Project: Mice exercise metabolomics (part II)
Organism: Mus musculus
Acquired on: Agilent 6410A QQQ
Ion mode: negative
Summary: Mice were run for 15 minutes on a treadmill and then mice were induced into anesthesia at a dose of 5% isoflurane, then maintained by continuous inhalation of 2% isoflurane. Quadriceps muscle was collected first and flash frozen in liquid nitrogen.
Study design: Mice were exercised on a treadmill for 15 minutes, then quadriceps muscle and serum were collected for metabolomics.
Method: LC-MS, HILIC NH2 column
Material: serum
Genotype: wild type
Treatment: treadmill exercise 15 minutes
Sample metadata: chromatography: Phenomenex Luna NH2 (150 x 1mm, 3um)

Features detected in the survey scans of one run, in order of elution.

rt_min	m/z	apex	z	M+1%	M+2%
14.97	294.824	2.0e3	-	-	-
14.97	302.784	1.5e3	-	-	-
14.99	114.982	1.4e3	-	-	-
14.99	306.777	1.0e3	-	-	-
14.99	880.022	8.3e2	-	-	-
15.00	115.078	1.0e3	-	-	-
15.02	154.945	3.3e3	-	-	-
15.02	197.810	1.6e3	-	-	-
15.04	249.038	3.4e3	-	-	-
15.04	162.841	1.3e3	-	-	-
15.05	261.061	1.3e3	-	-	-
15.05	134.934	1.0e3	-	-	-
15.07	172.883	9.4e2	-	-	-
15.10	997.014	1.2e3	-	-	-
15.10	285.099	8.6e2	-	-	-
15.12	248.045	1.1e3	-	-	-
15.14	156.915	1.2e3	-	-	-
15.15	156.993	2.1e3	-	-	-
15.15	197.808	1.8e3	-	-	-
15.15	134.930	1.0e3	-	-	-
15.17	495.886	1.4e3	-	-	-
15.19	254.075	2.1e3	-	-	-
15.19	380.012	1.7e3	-	-	-
15.19	546.704	1.5e3	2	60	-
15.19	304.782	1.1e3	-	-	-
15.19	531.845	1.0e3	-	-	-
15.20	128.039	2.2e3	-	-	-
15.20	487.286	2.1e3	-	-	-
15.20	1093.418	1.9e3	1	52	37
15.20	366.018	1.5e3	-	-	-
15.20	477.916	1.3e3	-	-	-
15.20	177.041	1.1e3	-	-	-
15.20	800.964	1.0e3	-	-	-
15.20	488.280	9.8e2	-	-	-
15.20	155.085	9.5e2	-	-	-
15.20	728.022	8.8e2	-	-	-
15.20	330.076	8.7e2	-	-	-
15.22	689.073	3.8e3	1	31	34
15.22	727.029	3.0e3	-	-	-
15.22	401.993	2.8e3	1	25	61
15.22	143.049	2.7e3	-	-	-
15.22	546.209	2.7e3	2	45	-
15.22	455.923	2.5e3	1	14	70
15.22	134.898	1.9e3	-	-	-
15.22	228.102	1.6e3	-	-	-
15.22	503.275	1.2e3	-	-	-
15.22	329.074	1.1e3	-	-	-
15.22	802.962	1.0e3	-	-	-
15.22	177.037	1.0e3	-	-	-
15.22	304.064	9.5e2	-	-	-
15.22	256.240	9.1e2	-	-	-
15.22	439.950	8.4e2	-	-	-
15.24	493.892	3.2e3	-	-	-
15.24	491.899	2.8e3	-	-	-
15.24	288.067	2.1e3	-	-	-
15.24	489.279	1.3e3	-	-	-
15.24	729.029	1.2e3	-	-	-
15.24	160.010	1.2e3	-	-	-
15.24	673.100	1.0e3	-	-	-
15.24	635.142	9.5e2	-	-	-
15.24	565.831	8.9e2	-	-	-
15.24	711.052	8.9e2	-	-	-
15.25	567.825	1.3e3	-	-	-
15.25	260.090	1.2e3	-	-	-
15.25	529.854	1.1e3	-	-	-
15.27	418.972	1.5e3	-	-	-
15.27	470.260	1.3e3	-	-	-
15.27	286.913	1.2e3	-	-	-
15.27	529.295	1.0e3	-	-	-
15.27	210.092	9.4e2	-	-	-
15.27	347.091	8.5e2	-	-	-
15.29	157.125	1.7e3	-	-	-
15.29	475.925	1.3e3	-	-	-
15.29	199.806	1.1e3	-	-	-
15.29	495.891	1.0e3	-	-	-
15.30	714.167	1.9e3	1	35	-
15.30	274.057	1.7e3	-	-	-
15.30	752.121	1.0e3	-	-	-
15.32	195.815	2.0e3	-	-	-
15.34	143.110	1.2e3	-	-	-
15.34	489.273	1.1e3	-	-	-
15.34	172.885	9.2e2	-	-	-
15.35	283.269	2.1e3	-	-	-
15.35	116.966	1.4e3	-	-	-
15.35	225.103	1.2e3	-	-	-
15.37	171.140	1.2e3	-	-	-
15.39	132.940	2.5e3	-	-	-
15.39	459.262	1.7e3	-	-	-
15.40	236.863	4.1e3	-	-	-
15.40	196.924	8.8e2	-	-	-
15.42	160.845	1.6e3	-	-	-
15.42	108.905	1.6e3	-	-	-
15.42	228.850	1.3e3	-	-	-
15.42	134.931	9.2e2	-	-	-
15.42	206.873	8.3e2	-	-	-
15.44	433.291	9.6e2	-	-	-
15.44	292.832	8.7e2	-	-	-
15.44	469.188	8.4e2	-	-	-
15.45	195.813	2.1e3	-	-	-
15.45	256.237	8.9e2	-	-	-
